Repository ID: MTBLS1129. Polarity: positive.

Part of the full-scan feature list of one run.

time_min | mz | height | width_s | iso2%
1.84 | 262.166 | 1.4e4 | 3 | -
1.84 | 174.054 | 1.1e4 | 3 | -
1.84 | 279.096 | 5.6e3 | 2 | -
1.85 | 167.013 | 8.5e3 | 52 | -
1.85 | 321.108 | 4.9e3 | 2 | -
1.85 | 603.264 | 3.5e3 | 3 | -
1.85 | 241.979 | 3.3e3 | 5 | -
1.86 | 434.188 | 7.6e3 | 3 | -
1.87 | 327.060 | 2.2e4 | 2 | -
1.87 | 630.082 | 2.1e4 | 2 | 8
1.87 | 334.521 | 1.1e4 | 2 | -
1.87 | 383.010 | 4.3e3 | 3 | -
1.87 | 136.062 | 1.7e4 | 2 | -
1.87 | 653.109 | 1.7e4 | 2 | -
1.87 | 338.047 | 9.7e3 | 2 | -
1.87 | 388.010 | 8.5e3 | 2 | -
1.87 | 668.029 | 8.2e3 | 3 | -
1.87 | 330.059 | 5.7e3 | 2 | -
1.87 | 347.044 | 4.3e3 | 2 | -
1.87 | 124.087 | 4.1e3 | 5 | -
1.87 | 396.506 | 3.5e3 | 2 | -
1.87 | 374.006 | 3.4e3 | 2 | -
1.87 | 652.062 | 3.4e3 | 3 | -
1.87 | 375.551 | 2.9e3 | 2 | -
1.87 | 380.019 | 2.9e3 | 2 | -
1.88 | 236.999 | 7.3e3 | 3 | -
1.88 | 413.204 | 3.8e3 | 2 | -
1.88 | 255.010 | 3.3e3 | 14 | -
1.88 | 420.079 | 3.2e3 | 2 | -
1.88 | 268.103 | 2.9e3 | 4 | -
1.88 | 354.030 | 2.1e4 | 1 | -
1.88 | 669.106 | 1.9e4 | 2 | -
1.88 | 369.036 | 7.5e3 | 1 | -
1.88 | 556.002 | 7.1e3 | 2 | -
1.88 | 335.058 | 6.3e3 | 2 | -
1.88 | 518.053 | 5.5e3 | 2 | -
1.88 | 323.039 | 5.2e3 | 2 | -
1.88 | 363.035 | 3.9e3 | 1 | -
1.88 | 294.537 | 3.6e3 | 2 | -
1.88 | 232.016 | 3.4e3 | 2 | -
1.88 | 347.054 | 3.1e3 | 3 | -
1.89 | 479.581 | 1.4e4 | 2 | -
1.89 | 498.554 | 8.4e3 | 2 | -
1.89 | 397.255 | 3.0e3 | 3 | -
1.89 | 310.176 | 1.2e4 | 7 | -
1.89 | 707.050 | 5.2e3 | 3 | -
1.90 | 234.062 | 8.6e3 | 3 | -
1.90 | 279.092 | 7.0e3 | 15 | -
1.90 | 487.042 | 4.2e3 | 4 | -
1.90 | 254.161 | 3.2e3 | 2 | -
1.90 | 131.049 | 1.7e4 | 2 | -
1.90 | 267.029 | 1.6e4 | 3 | -
1.90 | 572.137 | 1.4e4 | 2 | -
1.90 | 302.003 | 1.1e4 | 3 | -
1.90 | 188.068 | 1.1e4 | 3 | -
1.90 | 333.990 | 1.1e4 | 3 | -
1.90 | 654.096 | 8.6e3 | 2 | 13
1.90 | 263.071 | 7.8e3 | 3 | -
1.90 | 117.057 | 7.1e3 | 2 | -
1.90 | 391.094 | 7.0e3 | 2 | -
1.90 | 251.045 | 6.6e3 | 2 | -
1.90 | 534.192 | 6.0e3 | 2 | -
1.90 | 467.077 | 4.3e3 | 2 | -
1.90 | 388.084 | 4.2e3 | 1 | -
1.90 | 487.036 | 4.0e3 | 2 | -
1.90 | 692.050 | 3.1e3 | 2 | -
1.90 | 105.069 | 3.0e3 | 3 | -
1.90 | 564.150 | 2.9e3 | 2 | -
1.91 | 119.073 | 2.1e4 | 2 | -
1.91 | 93.070 | 1.6e4 | 3 | -
1.91 | 247.128 | 1.5e4 | 2 | -
1.91 | 77.039 | 1.4e4 | 3 | -
1.91 | 204.033 | 1.3e4 | 2 | -
1.91 | 234.059 | 9.7e3 | 3 | -
1.91 | 453.065 | 7.4e3 | 2 | -
1.91 | 245.061 | 5.4e3 | 3 | -
1.91 | 210.050 | 4.6e3 | 3 | -
1.91 | 107.050 | 4.0e3 | 3 | -
1.91 | 272.021 | 3.9e3 | 3 | -
1.91 | 352.002 | 2.9e3 | 3 | -
1.92 | 550.117 | 8.6e3 | 2 | -
1.92 | 439.595 | 6.4e3 | 2 | -
1.92 | 458.574 | 4.2e3 | 1 | -
1.92 | 491.585 | 4.1e3 | 2 | -
1.92 | 589.139 | 1.4e4 | 2 | -
1.92 | 314.048 | 6.7e3 | 2 | -
1.93 | 306.051 | 2.0e4 | 2 | -
1.93 | 573.143 | 1.6e4 | 2 | -
1.93 | 462.101 | 1.4e4 | 2 | -
1.93 | 315.055 | 5.5e3 | 1 | -
1.93 | 173.166 | 4.5e3 | 2 | -
1.93 | 367.149 | 2.2e4 | 2 | -
1.93 | 440.092 | 4.7e3 | 3 | -
1.94 | 459.066 | 3.4e3 | 5 | -
1.94 | 357.245 | 2.8e3 | 3 | -
1.94 | 116.053 | 2.9e3 | 8 | -
1.95 | 401.213 | 4.0e3 | 2 | -
1.95 | 643.240 | 3.0e3 | 3 | -
1.96 | 480.255 | 3.8e3 | 2 | -
1.96 | 209.130 | 3.6e3 | 2 | -
